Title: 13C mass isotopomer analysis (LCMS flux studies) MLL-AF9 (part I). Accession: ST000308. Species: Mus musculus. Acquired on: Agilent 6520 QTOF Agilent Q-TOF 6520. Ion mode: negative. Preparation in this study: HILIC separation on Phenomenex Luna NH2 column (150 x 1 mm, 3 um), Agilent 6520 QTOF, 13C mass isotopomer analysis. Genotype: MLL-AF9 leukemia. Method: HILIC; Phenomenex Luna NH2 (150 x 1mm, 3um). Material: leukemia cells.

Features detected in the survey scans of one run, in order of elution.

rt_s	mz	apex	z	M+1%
765	945.475	2.7e3	2	104
766	470.254	2.0e3	-	-
766	335.901	1.7e3	-	-
766	174.954	1.4e3	-	-
767	161.841	2.9e3	-	-
767	338.897	1.5e3	-	-
767	472.249	1.3e3	-	-
767	372.132	1.3e3	-	-
768	946.479	1.9e3	1	28
768	640.278	1.3e3	-	-
769	331.103	2.1e3	-	-
769	261.053	1.4e3	-	-
769	211.077	1.3e3	-	-
770	388.129	2.1e3	-	-
770	173.957	1.6e3	-	-
771	136.935	2.6e3	-	-
771	196.902	1.7e3	-	-
771	337.898	1.7e3	-	-
772	210.931	5.7e3	-	-
772	314.905	3.7e3	-	-
772	954.382	2.0e3	1	44
772	637.223	1.8e3	-	-
772	209.934	1.6e3	-	-
772	168.912	1.3e3	-	-
773	144.868	5.9e3	-	-
774	146.865	5.8e3	-	-
774	326.035	1.4e3	-	-
775	327.031	2.7e3	-	-
775	522.111	1.6e3	-	-
775	248.045	1.4e3	-	-
776	1049.087	2.0e3	2	134
776	399.051	1.7e3	-	-
779	71.014	5.4e3	-	-
779	191.985	4.2e3	-	-
779	211.969	2.8e3	-	-
779	289.054	2.1e3	-	-
779	271.156	1.3e3	-	-
780	303.019	4.3e3	-	-
780	436.050	2.9e3	-	-
780	154.011	2.6e3	-	-
780	309.030	2.4e3	-	-
780	672.220	1.7e3	-	-
780	891.607	1.7e3	1	66
780	259.129	1.6e3	-	-
780	229.997	1.4e3	-	-
782	635.241	2.0e3	-	-
783	317.032	4.5e3	-	-
783	323.049	2.0e3	-	-
783	450.069	1.4e3	-	-
784	923.504	1.3e3	-	-
786	205.006	2.1e3	-	-
787	905.624	1.4e3	1	68
788	244.012	2.4e3	-	-
789	522.063	2.2e3	-	-
789	465.159	1.6e3	-	-
789	905.617	1.5e3	1	61
789	788.535	1.4e3	-	-
790	359.045	2.3e3	-	-
790	188.000	2.3e3	-	-
791	225.985	4.0e3	-	-
792	221.967	3.8e3	-	-
792	227.983	1.6e3	-	-
792	487.283	1.2e3	-	-
794	787.532	4.2e3	-	-
794	863.565	1.3e3	-	-
796	134.893	2.5e3	-	-
797	576.495	3.0e3	-	-
797	271.156	1.7e3	-	-
797	195.810	1.7e3	-	-
798	329.094	1.4e3	-	-
799	521.108	5.0e3	1	41
799	924.468	3.3e3	-	-
799	160.841	2.6e3	-	-
800	635.226	3.6e3	-	-
800	465.137	2.0e3	-	-
800	195.034	1.6e3	-	-
801	331.921	1.6e3	-	-
801	276.047	1.4e3	-	-
801	313.907	1.3e3	-	-
802	925.476	2.2e3	-	-
802	288.907	1.5e3	-	-
802	769.534	1.4e3	-	-
802	248.047	1.3e3	-	-
803	317.096	1.5e3	-	-
804	576.029	4.8e3	1	19
804	444.132	4.0e3	1	41
804	331.103	3.0e3	-	-
804	174.990	1.7e3	-	-
804	389.121	1.6e3	-	-
804	234.923	1.6e3	-	-
804	579.075	1.4e3	-	-
805	662.100	3.6e3	1	26
805	720.058	3.3e3	1	30
805	698.077	2.1e3	-	-
805	329.090	1.9e3	-	-
806	637.219	2.0e3	-	-
807	924.968	2.8e3	1	39
807	604.781	1.3e3	2	78
807	474.238	1.2e3	-	-
808	545.057	5.1e3	1	19
808	520.111	3.8e3	-	-
808	428.024	3.4e3	1	18
808	547.097	2.3e3	-	-
808	197.806	2.0e3	-	-
809	487.097	4.3e3	1	17
809	271.100	2.1e3	-	-
809	598.996	1.3e3	-	-
810	345.089	4.1e3	-	-
810	260.023	2.4e3	-	-
810	596.999	1.8e3	-	-
810	119.032	1.4e3	-	-
811	274.050	2.8e3	-	-
811	367.243	2.6e3	1	27
811	423.092	2.0e3	-	-
811	515.278	1.8e3	-	-
811	515.151	1.4e3	1	46
811	488.264	1.3e3	-	-
812	458.220	1.3e3	-	-
812	173.955	1.3e3	-	-
813	1051.529	2.6e3	2	126
813	399.051	2.1e3	-	-
814	317.096	1.8e3	-	-
815	465.142	1.9e3	-	-
815	119.034	1.5e3	-	-
815	316.062	1.4e3	-	-
815	517.269	1.3e3	-	-
817	248.044	1.7e3	-	-
819	234.922	2.9e3	-	-
819	283.262	2.0e3	-	-
819	472.246	1.7e3	-	-
819	173.958	1.3e3	-	-
820	679.240	2.7e3	1	57
820	362.106	1.3e3	-	-
820	235.179	1.3e3	-	-
821	327.031	3.4e3	-	-
821	271.155	1.5e3	-	-
821	338.895	1.3e3	-	-
822	811.531	2.1e3	-	-
823	679.738	1.5e3	2	102
823	174.986	1.4e3	-	-
824	288.909	2.2e3	-	-
825	196.902	1.7e3	-	-
826	337.898	2.0e3	-	-
826	214.913	1.9e3	-	-
827	347.095	2.2e3	-	-
827	380.904	1.6e3	-	-
827	517.272	1.4e3	-	-
828	470.254	2.9e3	-	-
828	313.907	2.3e3	-	-
828	389.127	1.3e3	-	-
829	335.902	1.9e3	-	-
830	286.911	4.9e3	-	-
830	694.893	4.2e3	2	82
831	712.882	2.4e3	2	103
831	214.915	1.9e3	-	-
831	338.897	1.3e3	-	-
832	260.918	3.8e3	-	-
832	378.133	3.3e3	1	28
833	314.905	4.2e3	-	-
833	209.933	1.6e3	-	-
833	579.076	1.5e3	-	-
834	276.931	4.0e3	-	-
834	148.862	2.3e3	-	-
834	253.051	1.7e3	-	-
835	210.932	5.3e3	1	14
835	903.964	3.3e3	-	-
835	331.099	2.4e3	-	-
835	173.956	1.6e3	-	-
835	874.437	1.2e3	2	53
836	233.923	2.6e3	-	-
836	198.953	2.2e3	-	-
837	873.439	2.5e3	2	76
837	174.954	2.1e3	-	-
837	515.282	1.8e3	-	-
837	502.252	1.4e3	-	-
838	332.915	4.6e3	-	-
838	903.463	3.6e3	1	63
838	161.841	3.0e3	-	-
838	159.844	2.9e3	-	-
838	380.907	1.6e3	-	-
838	163.838	1.4e3	-	-
838	177.024	1.4e3	-	-
838	619.236	1.3e3	-	-
839	136.936	2.7e3	-	-
839	195.032	2.4e3	-	-
839	311.910	2.1e3	-	-
839	367.241	1.9e3	1	31
839	517.266	1.5e3	-	-
840	672.221	1.9e3	-	-
840	445.130	1.3e3	-	-
840	119.029	1.3e3	-	-
841	146.866	5.9e3	-	-
841	513.292	1.5e3	-	-
841	423.089	1.3e3	-	-
841	663.346	1.3e3	-	-
841	431.179	1.3e3	1	40
841	502.258	1.3e3	-	-
842	259.920	5.0e3	-	-
842	343.091	2.5e3	-	-
842	126.903	1.8e3	-	-
